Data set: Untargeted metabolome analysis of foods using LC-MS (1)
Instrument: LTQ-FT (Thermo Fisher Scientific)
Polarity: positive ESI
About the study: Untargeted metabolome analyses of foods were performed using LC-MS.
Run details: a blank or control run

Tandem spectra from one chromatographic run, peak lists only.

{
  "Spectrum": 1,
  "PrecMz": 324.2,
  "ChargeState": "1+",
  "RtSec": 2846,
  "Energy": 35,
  "mzs": [212.3, 268.1],
  "intensities": [25, 999]
}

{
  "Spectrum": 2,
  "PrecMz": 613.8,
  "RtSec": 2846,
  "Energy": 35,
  "mzs": [309.0, 343.3, 343.9, 442.0, 469.1, 473.2, 480.9, 499.6, 508.0, 513.2, 531.6, 537.8, 540.4, 566.9, 568.2, 580.0, 595.7, 596.5],
  "intensities": [250, 169, 179, 313, 392, 180, 641, 520, 278, 712, 432, 999, 969, 416, 219, 571, 691, 995]
}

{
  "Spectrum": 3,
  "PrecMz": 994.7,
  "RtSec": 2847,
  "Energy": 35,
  "mzs": [976.5],
  "intensities": [999]
}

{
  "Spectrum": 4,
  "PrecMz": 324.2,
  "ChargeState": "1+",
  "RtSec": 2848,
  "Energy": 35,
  "mzs": [212.1, 268.1],
  "intensities": [26, 999]
}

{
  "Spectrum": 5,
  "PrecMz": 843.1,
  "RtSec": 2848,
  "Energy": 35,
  "mzs": [270.5, 670.0],
  "intensities": [999, 892]
}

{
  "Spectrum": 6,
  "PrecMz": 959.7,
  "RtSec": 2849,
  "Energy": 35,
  "mzs": [851.4, 898.6, 928.4, 940.9],
  "intensities": [590, 336, 999, 246]
}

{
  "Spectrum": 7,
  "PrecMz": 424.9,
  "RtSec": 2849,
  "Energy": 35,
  "mzs": [130.9, 295.2, 337.2, 342.8, 367.2, 379.5, 389.0, 397.1, 406.4, 407.2],
  "intensities": [133, 179, 105, 215, 286, 252, 290, 88, 332, 999]
}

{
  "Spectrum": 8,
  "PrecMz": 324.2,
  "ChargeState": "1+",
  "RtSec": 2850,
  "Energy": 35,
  "mzs": [212.0, 268.2],
  "intensities": [28, 999]
}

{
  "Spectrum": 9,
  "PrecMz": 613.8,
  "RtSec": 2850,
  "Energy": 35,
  "mzs": [243.2, 357.1, 430.2, 449.2, 509.5, 577.2, 593.9, 595.4, 596.5],
  "intensities": [155, 213, 278, 999, 298, 214, 568, 132, 181]
}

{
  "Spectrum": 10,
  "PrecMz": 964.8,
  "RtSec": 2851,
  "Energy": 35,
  "mzs": [532.1, 544.4, 873.2, 898.5, 947.4],
  "intensities": [620, 519, 428, 979, 999]
}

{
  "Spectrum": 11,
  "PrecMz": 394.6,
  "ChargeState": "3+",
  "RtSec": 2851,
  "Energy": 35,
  "mzs": [137.2, 172.9, 204.7, 237.0, 266.0, 267.2, 282.0, 312.1, 313.0, 335.1, 345.1, 348.6, 358.9, 376.1, 377.4],
  "intensities": [154, 244, 133, 140, 163, 77, 143, 155, 105, 212, 224, 529, 854, 999, 327]
}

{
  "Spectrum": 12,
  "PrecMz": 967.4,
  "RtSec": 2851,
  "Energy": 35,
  "mzs": [326.3, 948.9],
  "intensities": [999, 953]
}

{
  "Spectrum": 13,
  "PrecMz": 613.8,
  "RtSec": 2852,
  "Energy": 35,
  "mzs": [272.9, 353.1, 525.5, 585.2, 596.6, 614.1],
  "intensities": [256, 111, 158, 531, 999, 766]
}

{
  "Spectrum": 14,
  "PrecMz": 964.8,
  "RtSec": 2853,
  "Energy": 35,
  "mzs": [710.0, 808.4, 850.0, 901.7, 948.6],
  "intensities": [999, 305, 309, 576, 366]
}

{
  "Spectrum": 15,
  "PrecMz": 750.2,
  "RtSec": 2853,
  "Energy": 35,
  "mzs": [357.5, 405.0, 709.3, 714.8, 729.8, 732.3],
  "intensities": [999, 180, 504, 306, 505, 953]
}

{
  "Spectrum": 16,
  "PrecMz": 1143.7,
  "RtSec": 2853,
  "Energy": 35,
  "mzs": [1143.3],
  "intensities": [999]
}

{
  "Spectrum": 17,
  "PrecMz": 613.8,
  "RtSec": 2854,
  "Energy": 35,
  "mzs": [308.8, 496.3, 552.7, 553.9, 568.1, 568.9, 578.1, 585.2, 595.0, 596.3, 597.3],
  "intensities": [347, 594, 694, 478, 296, 754, 313, 204, 999, 659, 371]
}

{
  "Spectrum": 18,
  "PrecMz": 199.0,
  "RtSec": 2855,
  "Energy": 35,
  "mzs": [69.0, 81.0, 83.0, 91.9, 94.6, 97.0, 100.0, 104.9, 107.0, 111.1, 113.9, 115.2, 121.0, 123.0, 124.6, 140.2, 157.9, 181.1],
  "intensities": [155, 539, 198, 128, 124, 769, 343, 129, 501, 282, 413, 136, 151, 133, 200, 145, 999, 711]
}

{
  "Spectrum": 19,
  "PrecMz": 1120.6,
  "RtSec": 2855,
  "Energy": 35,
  "mzs": [408.4, 447.2, 990.3],
  "intensities": [827, 999, 799]
}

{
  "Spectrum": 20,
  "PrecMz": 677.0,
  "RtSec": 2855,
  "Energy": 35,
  "mzs": [198.7, 598.4, 612.2, 629.8, 648.5, 653.9, 656.0, 658.8, 659.9, 668.0],
  "intensities": [101, 73, 199, 328, 327, 128, 318, 999, 128, 128]
}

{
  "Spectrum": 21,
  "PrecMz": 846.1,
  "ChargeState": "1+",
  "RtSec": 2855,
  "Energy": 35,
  "mzs": [255.5, 699.9, 767.3, 800.1, 810.5, 819.6, 829.4],
  "intensities": [123, 778, 999, 934, 298, 383, 832]
}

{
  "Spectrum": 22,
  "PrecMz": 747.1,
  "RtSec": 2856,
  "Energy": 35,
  "mzs": [468.9, 486.5, 559.8, 658.2, 666.2, 685.2, 687.1, 702.9, 710.5, 728.9, 729.5, 730.6, 733.0, 733.9, 746.9],
  "intensities": [999, 330, 256, 406, 722, 179, 501, 190, 392, 248, 611, 157, 190, 965, 722]
}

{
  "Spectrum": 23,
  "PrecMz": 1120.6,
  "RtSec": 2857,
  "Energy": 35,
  "mzs": [406.2, 662.1],
  "intensities": [999, 586]
}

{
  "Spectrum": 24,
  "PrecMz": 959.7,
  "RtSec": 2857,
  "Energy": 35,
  "mzs": [773.5, 940.9, 942.5, 945.8],
  "intensities": [462, 151, 178, 999]
}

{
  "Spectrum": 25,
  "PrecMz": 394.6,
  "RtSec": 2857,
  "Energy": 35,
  "mzs": [155.2, 201.1, 233.0, 239.2, 249.3, 281.1, 293.1, 296.3, 298.3, 318.3, 327.3, 330.9, 349.3, 353.7, 358.6, 363.2, 377.4, 378.6],
  "intensities": [123, 109, 170, 185, 201, 253, 221, 97, 100, 113, 640, 145, 89, 141, 131, 193, 999, 101]
}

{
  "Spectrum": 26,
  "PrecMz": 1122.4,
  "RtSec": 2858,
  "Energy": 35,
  "mzs": [297.7, 470.5, 646.4, 778.3, 878.5, 879.2, 890.1, 930.7, 990.0, 991.1, 1122.1],
  "intensities": [67, 97, 204, 334, 134, 57, 174, 44, 999, 501, 688]
}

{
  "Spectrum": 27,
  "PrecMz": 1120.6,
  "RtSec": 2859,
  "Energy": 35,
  "mzs": [989.0, 1102.8],
  "intensities": [430, 999]
}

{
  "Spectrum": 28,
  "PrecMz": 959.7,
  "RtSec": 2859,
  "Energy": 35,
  "mzs": [633.3, 792.1, 840.8, 923.8, 937.5],
  "intensities": [394, 270, 583, 999, 335]
}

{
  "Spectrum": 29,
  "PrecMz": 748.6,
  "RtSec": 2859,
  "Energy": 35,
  "mzs": [396.7],
  "intensities": [999]
}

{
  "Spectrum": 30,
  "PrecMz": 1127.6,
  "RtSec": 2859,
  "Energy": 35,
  "mzs": [442.2, 491.5],
  "intensities": [999, 520]
}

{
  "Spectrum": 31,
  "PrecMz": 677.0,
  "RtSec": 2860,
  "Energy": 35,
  "mzs": [312.8, 419.6, 526.7, 564.0, 615.4, 629.0, 632.8, 638.7, 643.7, 658.3, 659.0],
  "intensities": [267, 266, 105, 69, 155, 205, 146, 139, 999, 52, 180]
}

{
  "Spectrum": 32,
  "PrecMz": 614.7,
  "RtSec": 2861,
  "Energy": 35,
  "mzs": [439.3, 495.0, 516.7, 605.5],
  "intensities": [234, 431, 558, 999]
}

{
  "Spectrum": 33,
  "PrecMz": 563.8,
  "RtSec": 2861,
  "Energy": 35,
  "mzs": [176.6, 371.2, 466.9, 535.6, 544.9],
  "intensities": [270, 763, 203, 335, 999]
}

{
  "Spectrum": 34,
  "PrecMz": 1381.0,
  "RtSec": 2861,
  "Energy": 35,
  "mzs": [448.9, 832.5, 1367.3],
  "intensities": [72, 134, 999]
}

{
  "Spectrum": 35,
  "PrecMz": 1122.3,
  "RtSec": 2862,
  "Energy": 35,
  "mzs": [746.2, 790.4, 878.4, 891.2, 899.1, 990.3, 991.2, 1049.8, 1065.5, 1105.5, 1122.2],
  "intensities": [242, 49, 400, 282, 59, 999, 233, 194, 83, 92, 331]
}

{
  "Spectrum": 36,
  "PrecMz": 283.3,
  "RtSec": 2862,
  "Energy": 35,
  "mzs": [92.8, 132.9, 149.2, 151.1, 152.9, 163.0, 171.2, 177.1, 181.1, 187.0, 195.2, 219.2, 221.2, 237.1, 241.3, 242.0, 247.2, 265.3],
  "intensities": [53, 88, 71, 124, 75, 129, 44, 67, 59, 43, 69, 69, 75, 197, 55, 102, 400, 999]
}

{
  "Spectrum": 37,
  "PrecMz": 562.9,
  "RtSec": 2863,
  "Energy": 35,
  "mzs": [400.3, 517.6, 545.3],
  "intensities": [714, 228, 999]
}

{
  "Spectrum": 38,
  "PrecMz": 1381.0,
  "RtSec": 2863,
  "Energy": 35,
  "mzs": [607.7, 1304.7],
  "intensities": [999, 299]
}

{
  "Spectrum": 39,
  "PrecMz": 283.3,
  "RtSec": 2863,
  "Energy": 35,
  "mzs": [109.0, 119.2, 132.9, 142.5, 156.9, 169.1, 170.9, 177.0, 182.8, 201.1, 207.2, 227.1, 237.4, 239.2, 241.3, 242.1, 247.4, 265.2],
  "intensities": [45, 28, 62, 32, 30, 58, 22, 72, 25, 29, 45, 40, 47, 42, 26, 71, 243, 999]
}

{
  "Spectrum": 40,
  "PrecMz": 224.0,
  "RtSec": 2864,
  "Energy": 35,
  "mzs": [177.9, 178.9, 182.9, 196.3, 201.0, 205.1, 206.1, 207.1],
  "intensities": [26, 28, 999, 28, 27, 26, 106, 373]
}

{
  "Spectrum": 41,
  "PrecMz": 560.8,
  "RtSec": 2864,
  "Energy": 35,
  "mzs": [405.4, 435.3, 514.6, 558.9],
  "intensities": [414, 221, 999, 172]
}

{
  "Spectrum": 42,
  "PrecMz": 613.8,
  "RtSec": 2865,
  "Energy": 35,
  "mzs": [215.0, 343.2, 357.7, 371.4, 402.1, 448.9, 469.3, 517.3, 557.2, 566.3, 567.4, 568.3, 577.2, 578.3, 590.8, 595.8, 596.4, 605.1],
  "intensities": [170, 176, 248, 188, 308, 280, 212, 157, 267, 394, 285, 338, 593, 274, 232, 999, 205, 855]
}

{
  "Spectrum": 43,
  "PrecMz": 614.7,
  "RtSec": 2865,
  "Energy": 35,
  "mzs": [265.2, 281.4, 518.5, 532.1, 537.2, 555.4, 556.8, 561.3, 572.6, 576.4, 605.1],
  "intensities": [283, 329, 456, 176, 64, 345, 216, 141, 141, 169, 999]
}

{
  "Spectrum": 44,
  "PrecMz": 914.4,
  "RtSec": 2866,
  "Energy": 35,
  "mzs": [672.0, 721.0, 826.9],
  "intensities": [437, 439, 999]
}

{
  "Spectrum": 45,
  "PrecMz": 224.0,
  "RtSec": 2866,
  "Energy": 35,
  "mzs": [182.9, 187.4, 192.9, 203.9, 205.1, 206.1, 207.0],
  "intensities": [999, 42, 52, 23, 23, 162, 623]
}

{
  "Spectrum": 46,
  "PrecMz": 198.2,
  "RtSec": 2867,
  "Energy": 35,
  "mzs": [68.9, 70.9, 80.9, 82.9, 93.0, 95.0, 97.0, 107.0, 110.7, 114.1, 121.1, 125.0, 128.1, 138.1, 154.2, 156.5, 177.6, 179.9],
  "intensities": [648, 270, 870, 557, 453, 384, 999, 946, 685, 320, 734, 265, 434, 238, 258, 726, 239, 926]
}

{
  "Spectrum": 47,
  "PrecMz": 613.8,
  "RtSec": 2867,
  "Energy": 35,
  "mzs": [281.1, 295.4, 380.5, 454.9, 485.1],
  "intensities": [894, 298, 694, 541, 999]
}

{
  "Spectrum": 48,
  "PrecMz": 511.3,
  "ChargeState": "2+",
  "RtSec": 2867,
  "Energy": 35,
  "mzs": [148.0, 197.1, 243.1, 251.7, 295.5, 427.7, 472.4, 474.9, 493.3, 494.4, 495.1, 608.4, 680.3, 696.6, 735.8, 736.5, 784.6, 927.6],
  "intensities": [130, 57, 180, 586, 153, 252, 64, 159, 233, 999, 49, 95, 54, 71, 50, 92, 173, 60]
}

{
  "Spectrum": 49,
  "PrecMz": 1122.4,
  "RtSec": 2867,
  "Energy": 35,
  "mzs": [646.0, 666.1, 678.1, 767.0, 778.2, 790.4, 878.2, 879.2, 890.2, 891.0, 990.0, 990.7, 991.4, 1094.3, 1098.1, 1122.0],
  "intensities": [67, 147, 121, 122, 165, 44, 331, 104, 546, 31, 999, 48, 97, 71, 47, 388]
}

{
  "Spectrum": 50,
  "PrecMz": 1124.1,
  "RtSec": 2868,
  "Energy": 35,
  "mzs": [422.6, 880.2],
  "intensities": [999, 712]
}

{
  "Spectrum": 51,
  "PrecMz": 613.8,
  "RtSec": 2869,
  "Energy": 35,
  "mzs": [323.3, 341.2, 397.1, 457.8, 485.0, 493.6, 507.5, 524.6, 530.0, 531.1, 563.0, 571.2, 582.7, 587.1, 591.1, 595.2, 596.1, 597.5],
  "intensities": [296, 192, 168, 371, 221, 696, 270, 366, 439, 254, 299, 210, 950, 290, 340, 999, 671, 157]
}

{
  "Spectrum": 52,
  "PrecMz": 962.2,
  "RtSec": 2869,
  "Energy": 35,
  "mzs": [668.1, 920.4, 924.2],
  "intensities": [119, 461, 999]
}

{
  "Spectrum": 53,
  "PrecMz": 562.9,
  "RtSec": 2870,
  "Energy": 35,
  "mzs": [365.8, 423.1, 473.9, 517.2, 543.7, 544.9, 546.3],
  "intensities": [423, 884, 999, 923, 310, 710, 250]
}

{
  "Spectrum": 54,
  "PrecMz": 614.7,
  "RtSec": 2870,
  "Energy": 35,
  "mzs": [397.1, 577.7, 596.3],
  "intensities": [999, 747, 690]
}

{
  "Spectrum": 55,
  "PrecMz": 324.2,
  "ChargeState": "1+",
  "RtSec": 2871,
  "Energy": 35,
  "mzs": [212.0, 268.2],
  "intensities": [47, 999]
}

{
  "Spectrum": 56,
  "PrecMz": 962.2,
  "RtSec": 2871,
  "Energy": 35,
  "mzs": [732.2, 808.9, 925.9],
  "intensities": [747, 400, 999]
}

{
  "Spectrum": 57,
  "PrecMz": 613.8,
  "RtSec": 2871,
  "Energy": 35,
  "mzs": [190.9, 243.2, 262.9, 543.0, 568.2, 596.0, 597.4],
  "intensities": [456, 687, 322, 260, 456, 999, 411]
}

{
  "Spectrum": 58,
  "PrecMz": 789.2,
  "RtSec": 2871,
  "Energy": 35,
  "mzs": [390.7, 607.2, 693.2, 705.2, 714.9, 759.6, 776.2, 777.1, 789.4],
  "intensities": [297, 707, 131, 181, 777, 440, 999, 949, 622]
}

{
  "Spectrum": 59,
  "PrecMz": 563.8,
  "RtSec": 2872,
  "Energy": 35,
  "mzs": [174.5, 271.3, 437.3, 447.6, 501.7, 509.5, 523.2, 545.5],
  "intensities": [999, 164, 197, 933, 180, 426, 352, 761]
}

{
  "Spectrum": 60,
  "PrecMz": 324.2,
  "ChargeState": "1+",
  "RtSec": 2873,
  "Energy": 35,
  "mzs": [212.1, 268.2],
  "intensities": [35, 999]
}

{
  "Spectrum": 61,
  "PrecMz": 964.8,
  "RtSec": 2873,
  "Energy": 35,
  "mzs": [940.6],
  "intensities": [999]
}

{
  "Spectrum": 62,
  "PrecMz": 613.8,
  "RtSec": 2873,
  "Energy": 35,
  "mzs": [264.7, 289.1, 473.4, 578.2, 595.3, 596.4],
  "intensities": [81, 103, 126, 197, 473, 999]
}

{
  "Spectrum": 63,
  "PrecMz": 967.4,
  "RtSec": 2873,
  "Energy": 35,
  "mzs": [853.9, 922.7, 945.9, 949.9, 951.2],
  "intensities": [551, 218, 999, 368, 344]
}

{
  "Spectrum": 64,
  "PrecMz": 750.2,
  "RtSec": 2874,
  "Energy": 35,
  "mzs": [376.5, 382.4, 695.6, 731.6],
  "intensities": [441, 209, 256, 999]
}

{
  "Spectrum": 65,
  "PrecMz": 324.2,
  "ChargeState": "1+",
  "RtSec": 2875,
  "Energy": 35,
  "mzs": [212.1, 268.1],
  "intensities": [41, 999]
}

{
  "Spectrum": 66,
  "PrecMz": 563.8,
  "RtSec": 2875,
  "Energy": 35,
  "mzs": [255.2, 283.0, 312.9, 332.8, 393.1, 445.4, 482.0, 487.5, 511.3, 517.0, 517.8, 520.2, 537.4, 541.9, 543.7, 546.4, 547.6, 555.9],
  "intensities": [333, 462, 614, 474, 264, 853, 331, 639, 213, 600, 600, 721, 999, 668, 676, 661, 192, 904]
}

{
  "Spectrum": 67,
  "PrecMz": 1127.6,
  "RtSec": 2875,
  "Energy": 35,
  "mzs": [820.5],
  "intensities": [999]
}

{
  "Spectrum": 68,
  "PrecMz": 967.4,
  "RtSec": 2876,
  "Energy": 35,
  "mzs": [350.4, 921.8, 928.8, 944.7],
  "intensities": [541, 957, 875, 999]
}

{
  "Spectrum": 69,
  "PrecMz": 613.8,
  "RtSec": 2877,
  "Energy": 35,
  "mzs": [205.2, 513.6, 543.5, 563.1, 568.0, 574.7],
  "intensities": [232, 999, 174, 420, 392, 797]
}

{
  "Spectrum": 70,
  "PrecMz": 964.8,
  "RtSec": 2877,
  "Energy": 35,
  "mzs": [315.6, 487.3, 738.4, 882.2, 937.5, 946.2, 948.9],
  "intensities": [222, 133, 186, 168, 862, 505, 999]
}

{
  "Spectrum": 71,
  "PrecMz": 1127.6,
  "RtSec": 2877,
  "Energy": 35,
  "mzs": [1006.8, 1127.4],
  "intensities": [606, 999]
}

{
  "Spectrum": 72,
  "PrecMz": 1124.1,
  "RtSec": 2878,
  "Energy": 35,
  "mzs": [824.9, 1101.8],
  "intensities": [963, 999]
}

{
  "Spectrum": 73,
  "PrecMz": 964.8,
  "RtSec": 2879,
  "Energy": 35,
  "mzs": [323.2, 945.8],
  "intensities": [272, 999]
}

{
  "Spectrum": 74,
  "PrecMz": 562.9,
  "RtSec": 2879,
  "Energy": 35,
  "mzs": [283.5, 297.2, 370.9, 372.1, 467.0, 487.9, 544.0, 544.7, 545.3, 555.0],
  "intensities": [999, 471, 496, 397, 662, 280, 265, 103, 709, 268]
}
